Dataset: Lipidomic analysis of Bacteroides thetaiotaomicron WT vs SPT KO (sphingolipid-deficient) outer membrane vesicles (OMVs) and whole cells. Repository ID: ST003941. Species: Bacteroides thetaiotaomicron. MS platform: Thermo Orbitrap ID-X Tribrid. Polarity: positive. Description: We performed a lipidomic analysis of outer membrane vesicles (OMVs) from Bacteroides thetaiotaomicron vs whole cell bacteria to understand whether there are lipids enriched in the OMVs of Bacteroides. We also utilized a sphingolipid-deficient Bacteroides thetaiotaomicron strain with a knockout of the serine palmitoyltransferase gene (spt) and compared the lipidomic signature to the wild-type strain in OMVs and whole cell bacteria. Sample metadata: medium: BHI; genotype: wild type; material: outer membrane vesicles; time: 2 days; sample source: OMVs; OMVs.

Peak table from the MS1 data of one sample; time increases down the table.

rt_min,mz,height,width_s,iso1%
7.98,886.368,1.2e5,4,54
7.98,874.385,9.3e4,5,36
7.98,1343.908,9.1e4,3,57
7.98,722.417,8.5e4,2,-
7.98,1061.151,8.5e4,2,76
7.98,708.529,8.3e4,2,53
7.98,1337.891,7.9e4,3,95
7.98,725.425,7.3e4,4,94
7.98,653.318,6.7e4,4,-
7.98,994.184,6.5e4,2,127
7.98,1359.874,6.2e4,2,64
7.98,892.385,6.2e4,5,-
7.98,386.691,6.1e4,3,59
7.98,759.419,6.0e4,3,60
7.98,445.679,5.9e4,4,-
7.98,901.387,5.5e4,4,-
7.98,740.403,5.2e4,2,-
7.98,841.388,4.9e4,5,-
7.98,763.920,4.9e4,3,-
7.98,761.898,4.8e4,3,-
7.99,680.440,2.0e5,3,67
7.99,1321.926,1.8e5,3,81
7.99,691.933,1.5e5,3,-
7.99,860.369,1.3e5,5,-
7.99,698.426,1.3e5,4,105
7.99,751.419,1.1e5,5,-
7.99,1016.166,9.6e4,2,86
7.99,1027.156,8.1e4,3,119
7.99,835.371,5.6e4,4,-
7.99,903.360,5.1e4,4,-
8.00,363.689,9.5e4,4,66
8.00,779.418,6.7e4,3,-
8.00,826.545,8.0e4,3,-
8.00,533.294,8.0e4,23,-
8.00,549.488,6.8e4,3,-
8.00,567.439,5.5e4,2,-
8.01,1019.846,2.3e5,2,64
8.01,285.242,2.1e5,3,19
8.01,522.597,1.6e5,3,-
8.01,939.726,1.5e5,5,76
